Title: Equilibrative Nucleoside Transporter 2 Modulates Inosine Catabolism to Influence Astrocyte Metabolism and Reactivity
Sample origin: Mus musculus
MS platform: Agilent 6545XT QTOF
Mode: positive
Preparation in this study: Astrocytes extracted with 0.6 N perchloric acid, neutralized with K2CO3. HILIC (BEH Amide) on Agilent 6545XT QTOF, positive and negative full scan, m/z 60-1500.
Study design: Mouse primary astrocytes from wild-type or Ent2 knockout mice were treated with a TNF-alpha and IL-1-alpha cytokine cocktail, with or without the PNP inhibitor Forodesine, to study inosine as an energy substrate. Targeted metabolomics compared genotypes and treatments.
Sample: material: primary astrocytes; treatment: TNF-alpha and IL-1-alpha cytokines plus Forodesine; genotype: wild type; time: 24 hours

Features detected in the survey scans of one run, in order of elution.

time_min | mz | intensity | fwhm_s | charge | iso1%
8.92 | 79.054 | 2.3e2 | 3 | - | -
8.93 | 687.282 | 3.5e2 | 6 | - | -
8.93 | 157.133 | 3.3e2 | 6 | - | -
8.93 | 729.243 | 3.3e2 | 4 | - | -
8.94 | 263.145 | 1.2e3 | 18 | - | -
8.94 | 86.060 | 1.1e3 | 44 | - | -
8.94 | 125.071 | 3.4e2 | 14 | - | -
8.94 | 708.263 | 2.6e2 | 5 | - | -
8.97 | 901.836 | 6.7e2 | 15 | - | -
8.97 | 901.747 | 4.3e2 | 18 | - | -
8.98 | 902.291 | 3.7e2 | 10 | - | -
8.99 | 344.145 | 9.3e2 | 17 | - | -
8.99 | 826.934 | 4.6e2 | 20 | - | -
9.00 | 183.101 | 2.8e2 | 4 | - | -
9.00 | 113.112 | 2.6e2 | 5 | - | -
9.01 | 275.207 | 1.3e3 | 9 | - | -
9.02 | 156.961 | 3.3e2 | 13 | - | -
9.02 | 127.075 | 3.0e2 | 3 | - | -
9.02 | 250.987 | 2.5e2 | 4 | - | -
9.04 | 143.154 | 3.1e2 | 10 | - | -
9.05 | 112.076 | 2.9e2 | 4 | - | -
9.06 | 400.648 | 7.8e2 | 11 | - | -
9.06 | 111.080 | 5.0e2 | 13 | - | -
9.06 | 101.060 | 3.9e2 | 44 | - | -
9.07 | 55.054 | 3.6e2 | 9 | - | -
9.07 | 99.099 | 3.1e2 | 4 | - | -
9.08 | 401.149 | 3.9e2 | 6 | - | -
9.09 | 130.159 | 3.2e2 | 5 | - | -
9.11 | 153.091 | 2.9e2 | 5 | - | -
9.12 | 155.070 | 2.6e2 | 4 | - | -
9.12 | 121.064 | 3.7e2 | 4 | - | -
9.13 | 125.071 | 2.8e2 | 4 | - | -
9.14 | 1110.645 | 3.8e2 | 6 | - | -
9.14 | 79.054 | 3.2e2 | 9 | - | -
9.14 | 100.075 | 3.1e2 | 7 | - | -
9.14 | 139.075 | 3.0e2 | 22 | - | -
9.14 | 1110.914 | 2.7e2 | 7 | - | -
9.15 | 128.070 | 3.3e2 | 4 | - | -
9.17 | 147.168 | 3.6e2 | 6 | - | -
9.17 | 1111.005 | 3.2e2 | 6 | - | -
9.18 | 152.070 | 2.2e2 | 7 | - | -
9.19 | 138.951 | 3.3e2 | 15 | - | -
9.22 | 116.071 | 3.0e2 | 7 | - | -
9.22 | 165.054 | 2.5e2 | 6 | - | -
9.26 | 551.326 | 5.6e2 | 20 | - | -
9.26 | 399.346 | 3.1e2 | 18 | - | -
9.26 | 155.069 | 3.0e2 | 4 | - | -
9.28 | 252.163 | 1.3e3 | 9 | 2 | 27
9.28 | 250.987 | 3.6e2 | 3 | - | -
9.29 | 1118.361 | 2.5e2 | 5 | - | -
9.30 | 130.159 | 3.4e2 | 13 | - | -
9.34 | 79.054 | 4.1e2 | 16 | - | -
9.35 | 153.091 | 3.2e2 | 6 | - | -
9.37 | 84.045 | 3.3e2 | 6 | - | -
9.38 | 544.878 | 4.5e2 | 6 | - | -
9.40 | 212.094 | 5.8e2 | 108 | - | -
9.40 | 128.070 | 3.1e2 | 7 | - | -
9.42 | 139.075 | 3.8e2 | 16 | - | -
9.42 | 545.078 | 3.4e2 | 6 | - | -
9.42 | 165.054 | 2.5e2 | 3 | - | -
9.45 | 147.169 | 3.4e2 | 3 | - | -
9.46 | 421.328 | 3.6e2 | 2 | - | -
9.46 | 100.076 | 2.4e2 | 4 | - | -
9.47 | 119.087 | 2.7e2 | 5 | - | -
9.49 | 121.101 | 5.1e2 | 119 | - | -
9.49 | 411.672 | 4.8e2 | 10 | - | -
9.50 | 130.159 | 2.8e2 | 7 | - | -
9.50 | 250.986 | 2.6e2 | 4 | - | -
9.51 | 137.097 | 3.3e2 | 4 | - | -
9.52 | 143.154 | 3.4e2 | 6 | - | -
9.52 | 182.081 | 3.2e2 | 5 | - | -
9.53 | 330.231 | 1.1e3 | 41 | - | -
9.53 | 73.085 | 3.1e2 | 9 | - | -
9.54 | 101.060 | 4.9e2 | 96 | - | -
9.54 | 155.070 | 2.6e2 | 4 | - | -
9.55 | 205.035 | 4.3e2 | 137 | - | -
9.59 | 55.054 | 3.5e2 | 9 | - | -
9.61 | 130.141 | 3.6e2 | 3 | - | -
9.61 | 153.091 | 3.5e2 | 7 | - | -
9.62 | 235.060 | 5.6e2 | 131 | - | -
9.63 | 156.961 | 4.8e2 | 135 | - | -
9.63 | 155.070 | 2.9e2 | 5 | - | -
9.65 | 123.117 | 3.1e2 | 3 | - | -
9.65 | 130.159 | 3.1e2 | 9 | - | -
9.66 | 127.074 | 3.5e2 | 15 | - | -
9.66 | 222.112 | 7.0e2 | 250 | - | -
9.68 | 139.075 | 3.9e2 | 20 | - | -
9.71 | 137.097 | 2.5e2 | 5 | - | -
9.76 | 138.951 | 3.2e2 | 3 | - | -
9.79 | 109.064 | 4.4e2 | 7 | - | -
9.79 | 130.141 | 3.3e2 | 13 | - | -
9.84 | 107.086 | 3.7e2 | 3 | - | -
9.84 | 100.075 | 2.5e2 | 2 | - | -
9.86 | 124.076 | 4.0e2 | 7 | - | -
9.86 | 127.075 | 4.1e2 | 25 | - | -
9.87 | 200.094 | 5.3e2 | 2 | - | -
9.88 | 182.080 | 2.8e2 | 9 | - | -
9.90 | 183.101 | 3.1e2 | 7 | - | -
9.91 | 281.048 | 6.4e2 | 121 | - | -
9.93 | 128.070 | 3.5e2 | 8 | - | -
9.93 | 413.264 | 2.7e2 | 5 | - | -
9.95 | 176.091 | 4.0e2 | 8 | - | -
9.95 | 107.086 | 3.1e2 | 4 | - | -
9.96 | 91.054 | 4.5e2 | 97 | - | -
9.98 | 55.054 | 3.5e2 | 16 | - | -
9.98 | 121.064 | 2.3e2 | 5 | - | -
10.01 | 153.138 | 2.5e2 | 4 | - | -
10.01 | 79.054 | 3.8e2 | 3 | - | -
10.04 | 223.044 | 2.9e2 | 4 | - | -
10.07 | 137.096 | 2.9e2 | 6 | - | -
10.10 | 109.064 | 4.0e2 | 7 | - | -
10.11 | 320.873 | 2.5e2 | 8 | - | -
10.11 | 375.097 | 3.6e2 | 4 | - | -
10.11 | 421.328 | 3.3e2 | 9 | - | -
10.12 | 109.101 | 4.4e2 | 158 | - | -
10.13 | 243.218 | 5.6e2 | 34 | - | -
10.13 | 130.159 | 2.8e2 | 2 | - | -
10.15 | 73.085 | 3.3e2 | 5 | - | -
10.16 | 139.075 | 3.4e2 | 7 | - | -
10.16 | 100.075 | 3.1e2 | 5 | - | -
10.19 | 152.070 | 2.9e2 | 4 | - | -
10.23 | 320.874 | 2.5e2 | 4 | - | -
10.23 | 165.053 | 2.3e2 | 3 | - | -
10.25 | 375.097 | 3.5e2 | 9 | - | -
10.25 | 79.054 | 3.4e2 | 15 | - | -
10.25 | 130.141 | 3.3e2 | 3 | - | -
10.26 | 136.062 | 3.0e2 | 13 | - | -
10.27 | 359.123 | 6.2e2 | 156 | - | -
10.28 | 421.328 | 4.0e2 | 17 | - | -
10.28 | 128.070 | 2.9e2 | 6 | - | -
10.29 | 250.987 | 3.2e2 | 33 | - | -
10.32 | 182.081 | 2.7e2 | 6 | - | -
10.34 | 109.064 | 4.2e2 | 11 | - | -
10.34 | 155.070 | 3.4e2 | 5 | - | -
10.34 | 107.086 | 2.7e2 | 3 | - | -
10.35 | 125.060 | 3.3e2 | 5 | - | -
10.36 | 130.159 | 3.9e2 | 12 | - | -
10.36 | 100.076 | 3.3e2 | 8 | - | -
10.37 | 288.087 | 3.1e2 | 5 | - | -
10.39 | 78.984 | 9.9e2 | 212 | - | -
10.41 | 153.138 | 3.0e2 | 3 | - | -
10.41 | 137.097 | 2.6e2 | 6 | - | -
10.42 | 55.054 | 3.5e2 | 10 | - | -
10.42 | 127.074 | 3.5e2 | 4 | - | -
10.45 | 124.077 | 2.7e2 | 4 | - | -
10.49 | 111.080 | 5.3e2 | 9 | - | -
10.50 | 119.087 | 2.4e2 | 4 | - | -
10.51 | 139.075 | 3.2e2 | 8 | - | -
10.51 | 136.062 | 3.1e2 | 13 | - | -
10.51 | 288.087 | 2.4e2 | 3 | - | -
10.51 | 180.998 | 5.1e2 | 81 | - | -
10.51 | 155.070 | 3.1e2 | 6 | - | -
10.52 | 153.138 | 2.9e2 | 4 | - | -
10.56 | 137.096 | 4.3e2 | 6 | - | -
10.57 | 195.138 | 3.2e2 | 4 | - | -
10.58 | 138.951 | 3.5e2 | 6 | - | -
10.59 | 107.086 | 3.6e2 | 6 | - | -
10.59 | 421.328 | 3.3e2 | 11 | - | -
10.61 | 155.069 | 3.3e2 | 4 | - | -
10.61 | 70.065 | 4.0e2 | 20 | - | -
10.62 | 129.101 | 2.7e2 | 5 | - | -
10.63 | 127.075 | 3.2e2 | 7 | - | -
10.63 | 128.070 | 2.9e2 | 7 | - | -
10.63 | 124.076 | 2.7e2 | 4 | - | -
10.64 | 55.054 | 3.8e2 | 19 | - | -
10.65 | 109.064 | 4.2e2 | 18 | - | -
10.67 | 130.159 | 3.1e2 | 13 | - | -
10.68 | 156.139 | 2.9e2 | 4 | - | -
10.69 | 200.094 | 4.4e2 | 3 | - | -
10.69 | 137.097 | 3.3e2 | 2 | - | -
10.70 | 122.096 | 3.7e2 | 5 | - | -
10.71 | 413.264 | 2.7e2 | 3 | - | -
10.72 | 136.062 | 3.2e2 | 5 | - | -
10.74 | 128.070 | 3.4e2 | 5 | - | -
10.76 | 225.131 | 6.2e2 | 236 | - | -
10.77 | 79.054 | 3.5e2 | 19 | - | -
10.80 | 165.054 | 3.5e2 | 3 | - | -
10.81 | 182.081 | 3.0e2 | 13 | - | -
10.82 | 84.045 | 3.7e2 | 2 | - | -
10.84 | 137.096 | 3.3e2 | 4 | - | -
10.84 | 130.141 | 2.9e2 | 9 | - | -
10.85 | 110.096 | 4.8e2 | 78 | - | -
10.86 | 139.075 | 3.3e2 | 3 | - | -
10.87 | 130.159 | 4.0e2 | 9 | - | -
10.87 | 70.065 | 3.2e2 | 4 | - | -
10.89 | 421.328 | 3.6e2 | 7 | - | -
10.93 | 79.054 | 2.9e2 | 3 | - | -
10.94 | 111.080 | 6.1e2 | 15 | - | -
10.94 | 109.064 | 4.2e2 | 5 | - | -
10.95 | 125.071 | 3.3e2 | 7 | - | -
10.96 | 70.065 | 3.4e2 | 10 | - | -
11.00 | 184.073 | 3.3e2 | 6 | - | -
11.00 | 155.070 | 2.5e2 | 5 | - | -
11.00 | 79.054 | 4.6e2 | 4 | - | -
11.01 | 153.091 | 4.2e2 | 8 | - | -
11.02 | 137.097 | 3.6e2 | 27 | - | -
11.03 | 84.045 | 3.2e2 | 15 | - | -
11.03 | 436.111 | 2.6e2 | 3 | - | -
11.05 | 130.159 | 3.9e2 | 8 | - | -
11.05 | 130.142 | 2.8e2 | 6 | - | -
